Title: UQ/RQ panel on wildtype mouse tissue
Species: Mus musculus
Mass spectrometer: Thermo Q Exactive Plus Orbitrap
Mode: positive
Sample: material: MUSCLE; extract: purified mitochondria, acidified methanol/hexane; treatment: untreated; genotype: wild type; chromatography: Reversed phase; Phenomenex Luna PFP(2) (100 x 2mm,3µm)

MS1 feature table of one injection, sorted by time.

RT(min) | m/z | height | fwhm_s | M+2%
2.40 | 709.509 | 1.4e4 | 3 | -
2.40 | 752.540 | 1.3e4 | 15 | -
2.40 | 784.584 | 1.4e4 | 7 | -
2.41 | 795.567 | 1.4e4 | 5 | -
2.43 | 838.539 | 1.2e4 | 2 | -
2.44 | 709.515 | 1.4e4 | 3 | -
2.45 | 600.473 | 1.2e4 | 11 | -
2.46 | 752.534 | 1.2e4 | 1 | -
2.48 | 750.536 | 1.2e4 | 35 | -
2.49 | 759.576 | 1.4e4 | 17 | -
2.49 | 777.563 | 1.4e4 | 1 | -
2.51 | 749.530 | 1.6e4 | 12 | -
2.51 | 752.543 | 1.2e4 | 5 | -
2.51 | 795.569 | 1.3e4 | 7 | -
2.52 | 628.520 | 1.3e4 | 2 | -
2.53 | 838.541 | 1.2e4 | 1 | -
2.56 | 745.565 | 1.2e4 | 3 | -
2.58 | 620.421 | 1.7e4 | 2 | -
2.59 | 752.538 | 1.3e4 | 15 | -
2.60 | 746.584 | 1.7e4 | 5 | -
2.60 | 816.710 | 1.9e4 | 4 | -
2.60 | 804.560 | 2.0e4 | 2 | -
2.60 | 840.568 | 2.0e4 | 51 | -
2.61 | 795.578 | 1.4e4 | 4 | -
2.61 | 745.570 | 1.2e4 | 1 | -
2.61 | 746.595 | 1.7e4 | 3 | -
2.62 | 858.705 | 1.5e4 | 5 | -
2.62 | 784.583 | 3.0e4 | 6 | -
2.62 | 829.552 | 1.2e4 | 4 | -
2.62 | 809.588 | 2.6e4 | 6 | -
2.62 | 780.557 | 1.7e4 | 5 | -
2.62 | 832.586 | 2.1e4 | 5 | -
2.62 | 816.711 | 2.0e4 | 36 | -
2.63 | 830.566 | 2.5e4 | 4 | -
2.63 | 814.687 | 1.7e4 | 122 | -
2.63 | 648.457 | 1.4e4 | 3 | -
2.63 | 955.792 | 1.3e4 | 7 | -
2.63 | 810.598 | 4.3e4 | 6 | -
2.63 | 814.536 | 2.1e4 | 14 | -
2.63 | 731.588 | 1.5e4 | 22 | -
2.63 | 804.554 | 2.6e4 | 5 | -
2.63 | 901.747 | 2.3e4 | 10 | -
2.63 | 886.763 | 1.7e4 | 5 | -
2.63 | 870.698 | 1.2e4 | 6 | -
2.63 | 795.572 | 1.2e4 | 8 | -
2.63 | 620.515 | 4.5e4 | 4 | -
2.63 | 718.569 | 2.0e4 | 5 | -
2.64 | 929.777 | 2.5e4 | 9 | -
2.64 | 759.572 | 2.2e4 | 8 | -
2.64 | 834.600 | 1.5e4 | 6 | -
2.64 | 767.559 | 1.8e4 | 75 | -
2.64 | 763.608 | 2.9e4 | 16 | -
2.64 | 828.549 | 2.5e4 | 4 | -
2.65 | 812.522 | 4.1e4 | 195 | -
2.65 | 720.573 | 1.9e4 | 6 | -
2.65 | 745.568 | 1.3e4 | 4 | -
2.65 | 628.518 | 1.2e4 | 3 | -
2.65 | 754.540 | 1.2e4 | 4 | -
2.66 | 718.561 | 1.7e4 | 20 | -
2.68 | 628.516 | 1.4e4 | 1 | -
2.68 | 846.625 | 1.3e4 | 3 | -
2.72 | 838.540 | 1.2e4 | 1 | -
2.72 | 709.512 | 1.8e4 | 75 | -
2.73 | 759.569 | 1.4e4 | 1 | -
2.73 | 749.528 | 1.6e4 | 10 | -
2.74 | 795.577 | 1.2e4 | 2 | -
2.76 | 746.578 | 1.7e4 | 5 | -
2.78 | 814.683 | 1.2e4 | 2 | -
2.79 | 814.697 | 1.3e4 | 1 | -
2.79 | 749.522 | 1.2e4 | 1 | -
2.81 | 846.617 | 1.6e4 | 8 | -
2.81 | 814.699 | 1.4e4 | 1 | -
2.82 | 746.578 | 1.6e4 | 14 | -
2.83 | 814.540 | 1.9e4 | 17 | -
2.85 | 749.531 | 1.4e4 | 7 | -
2.85 | 771.516 | 1.2e4 | 16 | -
2.86 | 841.573 | 1.2e4 | 7 | -
2.87 | 784.585 | 1.4e4 | 13 | -
2.87 | 745.563 | 1.3e4 | 21 | -
2.87 | 795.575 | 1.3e4 | 9 | -
2.90 | 722.501 | 1.6e4 | 39 | -
2.90 | 752.540 | 1.3e4 | 7 | -
2.93 | 814.702 | 1.2e4 | 1 | -
2.93 | 784.586 | 1.5e4 | 24 | -
2.96 | 720.561 | 1.4e4 | 1 | -
2.96 | 752.542 | 1.3e4 | 3 | -
3.15 | 628.522 | 1.3e4 | 6 | -
3.15 | 814.684 | 1.2e4 | 12 | -
3.19 | 718.565 | 1.5e4 | 29 | -
3.23 | 814.699 | 1.3e4 | 10 | -
3.24 | 816.709 | 1.7e4 | 12 | -
3.27 | 814.540 | 1.6e4 | 32 | -
3.28 | 752.541 | 1.5e4 | 19 | -
3.28 | 746.585 | 1.3e4 | 26 | -
3.30 | 840.563 | 1.4e4 | 5 | -
3.37 | 759.568 | 1.5e4 | 5 | -
3.40 | 838.557 | 1.2e4 | 11 | -
3.44 | 795.574 | 1.4e4 | 36 | -
3.48 | 929.778 | 1.6e4 | 48 | -
3.65 | 838.545 | 1.2e4 | 7 | -
3.79 | 814.541 | 1.6e4 | 14 | -
3.79 | 814.700 | 1.4e4 | 11 | -
3.83 | 628.515 | 1.6e4 | 11 | -
3.83 | 745.569 | 1.2e4 | 5 | -
3.86 | 688.511 | 2.5e4 | 8 | -
3.86 | 840.565 | 2.4e4 | 11 | -
3.87 | 709.512 | 1.9e4 | 11 | -
3.88 | 770.574 | 1.6e4 | 6 | -
3.90 | 771.504 | 1.5e4 | 10 | -
3.91 | 834.603 | 4.3e4 | 4 | -
3.91 | 844.694 | 4.0e4 | 7 | -
3.91 | 814.517 | 3.4e4 | 4 | -
3.91 | 746.609 | 3.3e4 | 3 | -
3.91 | 814.698 | 3.3e4 | 11 | -
3.91 | 952.770 | 3.3e4 | 6 | -
3.91 | 740.548 | 3.0e4 | 15 | -
3.91 | 754.541 | 2.8e4 | 5 | -
3.91 | 884.747 | 2.2e4 | 6 | -
3.91 | 846.627 | 2.1e4 | 3 | -
3.91 | 742.560 | 2.1e4 | 2 | -
3.91 | 820.615 | 2.0e4 | 10 | -
3.91 | 634.540 | 1.9e4 | 3 | -
3.91 | 978.789 | 1.9e4 | 4 | -
3.91 | 748.591 | 1.9e4 | 3 | -
3.91 | 898.733 | 1.8e4 | 5 | -
3.91 | 614.370 | 1.8e4 | 5 | -
3.91 | 892.674 | 1.8e4 | 5 | -
3.91 | 940.772 | 1.7e4 | 10 | -
3.91 | 948.735 | 1.4e4 | 4 | -
3.91 | 705.519 | 1.2e4 | 4 | -
3.92 | 832.582 | 4.5e4 | 6 | -
3.92 | 950.756 | 4.0e4 | 4 | -
3.92 | 872.726 | 3.7e4 | 6 | -
3.92 | 922.724 | 3.4e4 | 4 | -
3.92 | 870.701 | 3.2e4 | 4 | -
3.92 | 914.766 | 3.0e4 | 10 | -
3.92 | 894.697 | 2.6e4 | 4 | 66
3.92 | 924.741 | 2.1e4 | 5 | -
3.92 | 838.660 | 2.0e4 | 3 | -
3.92 | 976.776 | 1.9e4 | 3 | -
3.92 | 614.366 | 1.8e4 | 4 | -
3.92 | 819.598 | 1.6e4 | 17 | -
3.92 | 873.713 | 1.4e4 | 11 | -
3.92 | 772.523 | 1.4e4 | 6 | -
3.92 | 707.533 | 1.2e4 | 4 | -
3.92 | 866.660 | 1.2e4 | 4 | -
3.93 | 635.457 | 2.1e4 | 5 | -
3.93 | 654.541 | 1.3e4 | 4 | -
3.93 | 689.517 | 1.3e4 | 9 | -
3.95 | 605.550 | 3.8e4 | 23 | -
3.95 | 818.469 | 1.5e4 | 4 | -
3.96 | 629.344 | 1.3e4 | 8 | -
3.98 | 724.528 | 2.2e4 | 6 | -
3.98 | 623.506 | 2.1e4 | 15 | -
3.99 | 846.616 | 2.5e4 | 7 | -
3.99 | 769.572 | 2.3e4 | 13 | -
3.99 | 848.634 | 1.2e4 | 11 | -
4.00 | 749.530 | 3.3e4 | 20 | -
4.00 | 778.577 | 3.2e4 | 18 | -
4.00 | 777.570 | 2.9e4 | 12 | -
4.00 | 762.490 | 2.2e4 | 7 | -
4.00 | 870.708 | 2.1e4 | 6 | -
4.00 | 624.509 | 1.5e4 | 7 | -
4.01 | 720.566 | 3.1e4 | 11 | -
4.01 | 718.566 | 3.0e4 | 7 | -
4.01 | 816.687 | 2.2e4 | 4 | -
4.01 | 815.546 | 1.5e4 | 14 | -
4.01 | 854.581 | 1.5e4 | 5 | -
4.01 | 606.555 | 1.5e4 | 25 | -
4.01 | 625.517 | 1.3e4 | 15 | -
4.01 | 651.536 | 1.3e4 | 15 | -
4.02 | 750.538 | 3.3e4 | 9 | -
4.02 | 603.537 | 3.0e4 | 13 | -
4.02 | 763.601 | 2.8e4 | 6 | -
4.02 | 765.546 | 2.8e4 | 14 | -
4.02 | 692.523 | 2.5e4 | 9 | -
4.03 | 692.410 | 4.1e4 | 7 | -
4.03 | 747.499 | 2.7e4 | 12 | -
4.03 | 770.574 | 2.4e4 | 6 | -
4.03 | 693.424 | 2.1e4 | 6 | -
4.03 | 725.525 | 1.5e4 | 13 | -
4.03 | 872.709 | 1.4e4 | 3 | -
4.04 | 818.448 | 3.2e4 | 6 | -
4.04 | 834.609 | 2.0e4 | 6 | -
4.04 | 738.527 | 1.8e4 | 11 | -
4.04 | 605.398 | 1.6e4 | 6 | -
4.04 | 852.656 | 1.4e4 | 5 | -
4.05 | 742.549 | 1.9e4 | 7 | -
4.05 | 775.574 | 1.6e4 | 8 | -
4.06 | 724.521 | 3.2e4 | 10 | -
4.06 | 852.419 | 1.6e4 | 14 | -
4.06 | 894.708 | 1.5e4 | 5 | -
4.06 | 630.470 | 1.3e4 | 7 | -
4.06 | 690.521 | 1.3e4 | 5 | -
4.07 | 938.454 | 1.9e4 | 10 | -
4.07 | 854.572 | 1.8e4 | 5 | -
4.07 | 952.579 | 1.6e4 | 9 | -
4.07 | 646.476 | 1.3e4 | 7 | -
4.07 | 702.408 | 1.3e4 | 6 | -
4.07 | 645.377 | 1.2e4 | 5 | -
4.08 | 742.558 | 2.5e4 | 5 | -
4.08 | 779.586 | 2.1e4 | 14 | -
4.08 | 914.756 | 1.2e4 | 4 | -
4.09 | 797.637 | 2.0e4 | 6 | -
4.09 | 682.498 | 2.0e4 | 5 | -
4.09 | 612.182 | 1.9e4 | 4 | -
4.09 | 864.508 | 1.9e4 | 8 | -
4.09 | 909.538 | 1.5e4 | 7 | -
4.09 | 771.609 | 1.4e4 | 5 | -
4.09 | 862.638 | 1.3e4 | 10 | -
4.09 | 613.177 | 1.2e4 | 4 | -
4.10 | 833.439 | 3.5e4 | 10 | -
4.10 | 789.501 | 2.6e4 | 4 | -
4.10 | 795.596 | 2.4e4 | 10 | -
4.10 | 858.525 | 1.2e4 | 5 | -
4.10 | 846.475 | 1.2e4 | 6 | -
4.11 | 660.490 | 4.1e4 | 12 | -
4.11 | 714.539 | 3.3e4 | 6 | -
4.11 | 603.530 | 2.7e4 | 5 | -
4.11 | 618.423 | 2.6e4 | 6 | -
4.11 | 605.389 | 2.5e4 | 4 | -
4.11 | 820.486 | 1.5e4 | 9 | -
4.11 | 850.454 | 1.2e4 | 4 | -
4.12 | 776.590 | 3.5e4 | 6 | -
4.12 | 746.566 | 3.1e4 | 3 | -
4.12 | 684.556 | 2.8e4 | 6 | -
4.12 | 778.214 | 2.3e4 | 2 | -
4.12 | 908.533 | 2.3e4 | 10 | -
4.12 | 804.619 | 2.2e4 | 4 | -
4.12 | 657.547 | 2.0e4 | 5 | -
4.12 | 861.495 | 2.0e4 | 7 | -
4.12 | 699.525 | 2.0e4 | 6 | -
4.12 | 774.449 | 1.7e4 | 7 | -
4.12 | 643.378 | 1.6e4 | 5 | -
4.12 | 718.438 | 1.5e4 | 3 | -
4.12 | 922.718 | 1.3e4 | 6 | -
4.12 | 609.355 | 1.3e4 | 11 | -
4.13 | 810.573 | 4.5e4 | 2 | -
4.13 | 687.551 | 3.6e4 | 10 | -
4.13 | 721.472 | 3.4e4 | 7 | -
4.13 | 614.372 | 2.9e4 | 3 | -
4.13 | 699.407 | 2.6e4 | 6 | -
4.13 | 638.656 | 2.3e4 | 10 | -
4.13 | 650.491 | 2.1e4 | 6 | -
4.13 | 713.442 | 1.9e4 | 7 | -
4.13 | 624.480 | 1.8e4 | 5 | -
4.13 | 713.550 | 1.6e4 | 5 | -
4.13 | 687.397 | 1.6e4 | 6 | -
4.13 | 763.498 | 1.5e4 | 10 | -
4.13 | 641.469 | 1.5e4 | 6 | -
4.13 | 685.204 | 1.3e4 | 21 | -
4.14 | 818.621 | 2.9e4 | 7 | -
4.14 | 710.592 | 2.4e4 | 3 | -
4.14 | 893.708 | 1.8e4 | 4 | -
4.14 | 969.671 | 1.4e4 | 6 | -
4.14 | 666.552 | 1.3e4 | 5 | -
4.14 | 664.005 | 1.2e4 | 7 | -
4.15 | 878.496 | 4.3e4 | 4 | -
4.15 | 774.591 | 4.3e4 | 14 | -
4.15 | 635.989 | 4.2e4 | 14 | -
4.15 | 629.515 | 4.0e4 | 7 | -
4.15 | 759.571 | 3.2e4 | 10 | -
4.15 | 652.504 | 3.1e4 | 7 | -
4.15 | 608.474 | 3.0e4 | 7 | -
4.15 | 613.507 | 3.0e4 | 20 | -
4.15 | 710.495 | 2.5e4 | 10 | -
4.15 | 876.670 | 2.4e4 | 11 | -
4.15 | 738.561 | 2.2e4 | 6 | -
4.15 | 834.618 | 2.1e4 | 4 | -
4.15 | 803.598 | 1.8e4 | 6 | -
4.15 | 779.602 | 1.8e4 | 3 | -
4.15 | 637.379 | 1.7e4 | 4 | -
4.15 | 890.632 | 1.5e4 | 14 | -
4.15 | 625.492 | 1.3e4 | 4 | -
4.15 | 853.598 | 1.3e4 | 5 | -
4.15 | 863.628 | 1.2e4 | 3 | -
4.16 | 670.519 | 4.4e4 | 7 | -
4.16 | 765.567 | 4.3e4 | 6 | -
4.16 | 832.641 | 3.9e4 | 14 | -
4.16 | 698.531 | 3.9e4 | 7 | -
4.16 | 781.082 | 3.7e4 | 9 | -
4.16 | 674.508 | 3.5e4 | 4 | -
4.16 | 715.545 | 2.9e4 | 7 | -
4.16 | 682.491 | 2.6e4 | 5 | -
4.16 | 795.438 | 2.6e4 | 7 | -
4.16 | 950.638 | 2.6e4 | 6 | -
4.16 | 737.548 | 2.5e4 | 9 | -
4.16 | 646.465 | 2.5e4 | 9 | -
4.16 | 895.704 | 2.4e4 | 7 | -
4.16 | 631.462 | 2.1e4 | 6 | -
4.16 | 702.390 | 1.9e4 | 6 | -
4.16 | 641.475 | 1.7e4 | 8 | -
4.16 | 847.628 | 1.6e4 | 12 | -
4.16 | 666.461 | 1.6e4 | 4 | -
4.16 | 607.381 | 1.4e4 | 9 | -
4.17 | 693.452 | 3.8e4 | 5 | -
4.17 | 640.552 | 3.5e4 | 7 | -
4.17 | 784.589 | 2.7e4 | 8 | -
4.17 | 836.603 | 2.5e4 | 5 | -
4.17 | 669.318 | 2.4e4 | 7 | -
4.17 | 731.422 | 2.1e4 | 12 | -
4.17 | 988.697 | 1.3e4 | 6 | -
4.17 | 680.000 | 1.2e4 | 10 | -
4.18 | 714.549 | 3.4e4 | 4 | -
4.18 | 608.484 | 3.3e4 | 9 | -
4.18 | 647.460 | 2.4e4 | 10 | -
4.18 | 874.636 | 2.2e4 | 18 | -
4.18 | 835.576 | 1.8e4 | 4 | -
4.18 | 914.630 | 1.7e4 | 4 | -
4.18 | 627.468 | 1.6e4 | 6 | -
4.19 | 704.524 | 3.9e4 | 14 | -
4.19 | 696.520 | 3.5e4 | 7 | -
4.19 | 675.515 | 2.4e4 | 4 | -
4.19 | 655.485 | 2.2e4 | 10 | -
4.19 | 632.637 | 1.4e4 | 9 | -
4.19 | 916.656 | 1.4e4 | 6 | -
4.19 | 620.964 | 1.4e4 | 12 | -
4.20 | 643.526 | 4.0e4 | 10 | -
4.20 | 684.570 | 3.8e4 | 4 | -
4.20 | 654.351 | 3.5e4 | 5 | -
4.20 | 697.514 | 3.4e4 | 8 | -
4.20 | 636.500 | 2.9e4 | 6 | -
4.20 | 650.515 | 1.8e4 | 3 | -
4.21 | 729.556 | 3.3e4 | 11 | -
4.21 | 699.507 | 2.6e4 | 6 | -
4.21 | 666.564 | 2.4e4 | 7 | -
4.21 | 869.679 | 2.4e4 | 6 | -
4.21 | 969.691 | 1.8e4 | 9 | -
4.21 | 769.599 | 1.7e4 | 7 | -
4.21 | 882.649 | 1.6e4 | 2 | -
4.21 | 649.986 | 1.6e4 | 11 | -
4.22 | 618.484 | 4.0e4 | 6 | -
4.22 | 776.581 | 3.9e4 | 10 | -
4.22 | 611.625 | 2.9e4 | 7 | -
4.22 | 679.006 | 2.4e4 | 9 | -
4.22 | 921.710 | 1.8e4 | 9 | -
4.22 | 953.720 | 1.6e4 | 6 | -
4.22 | 878.649 | 1.6e4 | 10 | -
4.22 | 930.661 | 1.4e4 | 6 | -
4.22 | 663.998 | 1.3e4 | 12 | -
4.23 | 746.578 | 3.6e4 | 9 | -
4.23 | 956.739 | 3.3e4 | 14 | -
4.23 | 731.559 | 3.2e4 | 9 | -
4.23 | 755.562 | 2.9e4 | 14 | -
4.23 | 904.701 | 2.9e4 | 4 | -
4.23 | 687.379 | 2.8e4 | 7 | -
4.23 | 655.496 | 2.7e4 | 10 | -
4.23 | 866.668 | 2.6e4 | 5 | -
4.23 | 795.087 | 2.1e4 | 9 | -
4.23 | 894.685 | 2.0e4 | 10 | -
4.23 | 954.686 | 1.5e4 | 6 | -
4.24 | 840.663 | 4.6e4 | 7 | -
4.24 | 756.592 | 3.9e4 | 4 | -
4.24 | 698.541 | 3.7e4 | 6 | -
4.24 | 649.499 | 3.6e4 | 7 | -
4.24 | 830.627 | 3.5e4 | 10 | -
4.24 | 989.686 | 3.5e4 | 3 | -
4.24 | 839.125 | 3.2e4 | 9 | -
4.24 | 816.646 | 3.2e4 | 7 | -
4.24 | 814.643 | 3.0e4 | 4 | -
4.24 | 939.511 | 2.9e4 | 4 | -
4.24 | 868.146 | 2.8e4 | 9 | -
4.24 | 804.607 | 2.7e4 | 6 | -
4.24 | 850.643 | 2.6e4 | 3 | -
4.24 | 924.648 | 2.6e4 | 4 | -
4.24 | 881.135 | 2.6e4 | 7 | -
4.24 | 842.640 | 2.6e4 | 7 | -
4.24 | 818.605 | 2.4e4 | 10 | -
4.24 | 927.690 | 2.4e4 | 6 | -
4.24 | 722.043 | 2.0e4 | 4 | -
4.24 | 769.613 | 1.8e4 | 6 | -
4.24 | 948.701 | 1.8e4 | 8 | -
4.24 | 897.167 | 1.7e4 | 13 | -
4.24 | 634.981 | 1.6e4 | 15 | -
4.24 | 861.645 | 1.4e4 | 8 | -
4.24 | 616.587 | 1.4e4 | 16 | -
4.25 | 692.534 | 3.9e4 | 18 | -
4.25 | 705.494 | 3.9e4 | 10 | -
4.25 | 781.623 | 3.8e4 | 6 | -
4.25 | 879.283 | 3.7e4 | 10 | -
4.25 | 654.556 | 3.5e4 | 6 | -
4.25 | 726.546 | 3.5e4 | 9 | -
4.25 | 908.685 | 3.3e4 | 5 | -
4.25 | 820.614 | 3.3e4 | 12 | -
4.25 | 750.567 | 3.3e4 | 9 | -
4.25 | 655.375 | 3.1e4 | 11 | -
4.25 | 754.613 | 3.1e4 | 7 | -
4.25 | 724.599 | 2.9e4 | 6 | -
4.25 | 881.296 | 2.9e4 | 10 | -
4.25 | 703.557 | 2.9e4 | 5 | -
4.25 | 789.626 | 2.8e4 | 5 | -
4.25 | 883.674 | 2.6e4 | 7 | -
4.25 | 843.635 | 2.5e4 | 6 | -
4.25 | 861.499 | 2.2e4 | 10 | -
4.25 | 859.642 | 2.1e4 | 7 | -
4.25 | 916.676 | 2.1e4 | 4 | -
4.25 | 683.513 | 2.1e4 | 5 | -
4.25 | 972.729 | 1.9e4 | 4 | -
4.25 | 631.553 | 1.8e4 | 3 | -
4.25 | 693.019 | 1.5e4 | 20 | -
